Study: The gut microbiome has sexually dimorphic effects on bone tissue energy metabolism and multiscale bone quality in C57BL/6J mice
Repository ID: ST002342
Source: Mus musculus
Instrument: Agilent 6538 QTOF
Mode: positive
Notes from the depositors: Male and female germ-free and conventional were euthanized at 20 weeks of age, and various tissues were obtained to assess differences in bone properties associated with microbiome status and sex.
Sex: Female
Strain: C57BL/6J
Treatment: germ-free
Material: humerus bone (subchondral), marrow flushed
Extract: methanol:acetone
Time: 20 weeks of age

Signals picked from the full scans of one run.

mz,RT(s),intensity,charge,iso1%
550.620,1342,4.8e3,-,-
231.053,1342,2.0e3,-,-
600.860,1342,1.5e3,-,-
189.134,1343,2.0e3,-,-
296.289,1343,1.7e3,-,-
464.885,1345,1.9e3,-,-
331.204,1346,2.2e3,-,-
215.083,1346,2.1e3,-,-
285.329,1347,4.2e3,-,-
505.860,1347,2.0e3,-,-
124.241,1349,2.7e3,-,-
124.315,1349,2.6e3,-,-
146.978,1349,2.5e3,-,-
437.867,1350,3.3e3,-,-
551.624,1350,2.6e3,-,-
641.833,1350,2.0e3,-,-
252.871,1350,2.0e3,-,-
311.923,1351,2.8e3,-,-
215.119,1351,2.0e3,-,-
124.361,1351,2.0e3,-,-
447.901,1353,3.9e3,-,-
104.958,1353,3.7e3,-,-
175.952,1353,2.9e3,-,-
573.840,1353,2.8e3,-,-
213.144,1353,2.6e3,-,-
522.586,1354,2.7e3,-,-
268.257,1354,2.2e3,-,-
139.117,1355,5.0e3,-,-
379.913,1355,3.1e3,-,-
124.253,1355,2.6e3,-,-
421.896,1355,2.4e3,-,-
437.190,1357,6.0e3,-,-
625.854,1357,2.7e3,-,-
289.119,1357,2.7e3,-,-
124.338,1357,1.8e3,-,-
557.874,1358,2.9e3,-,-
368.417,1358,2.4e3,-,-
556.856,1359,3.6e3,-,-
515.882,1359,3.6e3,-,-
583.873,1359,3.2e3,-,-
651.855,1359,2.5e3,-,-
845.788,1359,2.4e3,-,-
761.829,1359,2.1e3,-,-
198.125,1361,4.9e3,-,-
447.894,1361,4.8e3,-,-
719.843,1361,3.0e3,-,-
227.158,1361,2.8e3,-,-
530.847,1361,2.7e3,-,-
245.095,1362,3.2e3,-,-
133.956,1362,2.9e3,-,-
394.876,1362,2.0e3,-,-
284.907,1364,2.9e3,-,-
128.140,1364,2.2e3,-,-
709.819,1365,2.7e3,-,-
116.102,1365,2.7e3,-,-
693.843,1365,2.6e3,-,-
268.257,1365,2.3e3,-,-
490.861,1365,2.2e3,-,-
734.812,1365,2.0e3,-,-
139.104,1366,6.8e3,-,-
489.882,1366,2.5e3,-,-
923.802,1366,2.5e3,-,-
750.783,1366,2.5e3,-,-
777.799,1366,2.3e3,-,-
913.779,1366,2.0e3,-,-
124.276,1366,1.8e3,-,-
420.875,1368,6.8e3,-,-
447.901,1368,3.9e3,-,-
530.855,1368,2.6e3,-,-
682.794,1368,2.6e3,-,-
437.183,1369,4.8e3,-,-
259.108,1369,2.1e3,-,-
336.925,1370,6.9e3,-,-
641.833,1370,2.5e3,-,-
349.176,1370,2.3e3,-,-
802.797,1370,2.0e3,-,-
598.842,1373,3.9e3,-,-
104.958,1373,3.6e3,-,-
422.875,1373,3.2e3,-,-
462.870,1373,2.5e3,-,-
289.155,1373,2.1e3,-,-
880.814,1373,1.7e3,-,-
312.033,1374,1.6e3,-,-
447.894,1377,3.1e3,-,-
666.822,1377,2.7e3,-,-
368.417,1377,2.3e3,-,-
558.852,1377,2.1e3,-,-
614.810,1379,2.3e3,-,-
913.776,1379,1.7e3,-,-
488.867,1380,6.5e3,-,-
676.854,1383,6.8e3,-,-
556.848,1383,5.4e3,-,-
198.125,1383,3.6e3,-,-
705.573,1383,2.0e3,-,-
162.992,1384,3.9e3,-,-
161.013,1384,2.3e3,-,-
298.022,1385,2.9e3,-,-
146.978,1385,2.7e3,-,-
404.905,1387,6.6e3,-,-
104.954,1388,3.6e3,-,-
762.809,1388,2.8e3,-,-
175.118,1388,2.3e3,-,-
106.955,1389,3.3e3,-,-
331.204,1389,2.0e3,-,-
828.802,1391,5.0e3,-,-
694.824,1391,2.9e3,-,-
227.158,1391,2.7e3,-,-
802.788,1391,2.4e3,-,-
305.154,1392,6.1e3,-,-
666.822,1392,2.7e3,-,-
124.152,1394,5.8e3,-,-
133.956,1394,2.7e3,-,-
162.996,1395,4.5e3,-,-
298.016,1395,2.3e3,-,-
626.838,1396,2.8e3,-,-
750.783,1396,2.1e3,-,-
830.796,1396,2.1e3,-,-
898.785,1396,1.8e3,-,-
624.837,1398,6.6e3,-,-
437.190,1398,4.3e3,-,-
718.845,1398,2.0e3,-,-
490.861,1399,2.5e3,-,-
1236.719,1399,1.8e3,-,-
744.839,1400,5.5e3,-,-
896.786,1400,4.8e3,-,-
948.801,1400,2.5e3,-,-
558.852,1402,2.8e3,-,-
870.783,1402,2.7e3,-,-
854.815,1403,2.4e3,-,-
938.767,1403,2.3e3,-,-
1168.734,1403,2.2e3,-,-
802.788,1404,2.3e3,-,-
771.845,1404,2.1e3,-,-
991.792,1404,2.0e3,-,-
734.812,1404,2.0e3,-,-
922.800,1404,2.0e3,-,-
828.802,1406,5.6e3,-,-
1042.789,1406,4.5e3,-,-
880.818,1406,2.9e3,-,-
964.773,1407,3.8e3,-,-
1032.760,1407,3.1e3,-,-
812.830,1407,2.9e3,-,-
1100.747,1407,2.6e3,-,-
1246.747,1409,2.9e3,-,-
269.985,1409,2.4e3,-,-
349.176,1409,2.3e3,-,-
855.818,1410,2.8e3,-,-
1178.759,1410,2.7e3,-,-
1110.775,1411,3.4e3,-,-
923.805,1413,2.2e3,-,-
162.992,1414,5.6e3,-,-
404.912,1414,5.4e3,-,-
139.100,1414,4.7e3,-,-
854.816,1414,2.1e3,-,-
305.154,1415,5.4e3,-,-
1006.751,1415,2.1e3,-,-
1016.791,1417,2.2e3,-,-
213.139,1417,2.2e3,-,-
139.104,1418,5.0e3,-,-
124.152,1419,4.7e3,-,-
217.077,1419,2.8e3,-,-
268.257,1419,2.2e3,-,-
839.831,1419,1.9e3,-,-
133.956,1421,2.7e3,-,-
598.833,1421,2.7e3,-,-
161.013,1422,2.5e3,-,-
188.026,1422,1.9e3,-,-
771.845,1422,1.9e3,-,-
116.102,1424,3.0e3,-,-
490.861,1424,2.1e3,-,-
474.934,1424,1.9e3,-,-
171.182,1424,1.8e3,-,-
336.918,1425,5.3e3,-,-
583.873,1425,2.6e3,-,-
705.573,1426,1.9e3,-,-
269.985,1426,1.9e3,-,-
104.958,1428,3.6e3,-,-
227.158,1429,2.3e3,-,-
938.767,1429,1.7e3,-,-
200.950,1432,6.9e3,-,-
198.121,1432,3.1e3,-,-
744.839,1434,3.5e3,-,-
284.907,1434,2.5e3,-,-
991.790,1434,1.4e3,-,-
124.152,1436,3.5e3,-,-
126.973,1436,2.8e3,-,-
254.244,1438,1.8e3,-,-
259.108,1440,2.0e3,-,-
252.959,1440,1.8e3,-,-
126.969,1443,2.9e3,-,-
1100.738,1443,1.5e3,-,-
744.848,1445,2.6e3,-,-
226.210,1445,2.0e3,-,-
141.134,1449,3.0e3,-,-
106.952,1449,2.0e3,-,-
166.133,1451,2.8e3,-,-
116.102,1451,2.4e3,-,-
269.991,1452,2.7e3,-,-
515.882,1452,1.8e3,-,-
437.183,1453,3.3e3,-,-
213.007,1453,1.8e3,-,-
288.150,1453,1.6e3,-,-
540.887,1455,3.7e3,-,-
389.243,1459,2.0e3,-,-
126.973,1460,3.2e3,-,-
880.819,1462,1.3e3,-,-
102.208,1463,1.7e3,-,-
269.985,1464,2.2e3,-,-
291.116,1466,2.2e3,-,-
133.980,1466,1.8e3,-,-
404.912,1467,2.8e3,-,-
422.875,1468,2.3e3,-,-
284.907,1470,1.9e3,-,-
104.958,1471,2.4e3,-,-
331.204,1471,1.8e3,-,-
676.864,1473,2.4e3,-,-
116.102,1473,2.2e3,-,-
323.039,1473,1.8e3,-,-
855.815,1474,1.3e3,-,-
349.176,1475,1.9e3,-,-
102.285,1475,1.5e3,-,-
284.326,1475,1.4e3,-,-
447.901,1477,2.1e3,-,-
198.121,1477,2.0e3,-,-
176.035,1477,1.8e3,-,-
102.257,1478,1.6e3,-,-
254.244,1479,1.8e3,-,-
705.573,1479,1.6e3,-,-
305.148,1481,4.0e3,-,-
420.882,1481,2.8e3,-,-
217.041,1483,1.6e3,-,-
230.979,1486,1.4e3,-,-
269.985,1489,2.9e3,-,-
102.278,1489,1.2e3,-,-
608.866,1492,3.2e3,-,-
139.104,1492,2.0e3,-,-
190.039,1493,1.7e3,-,-
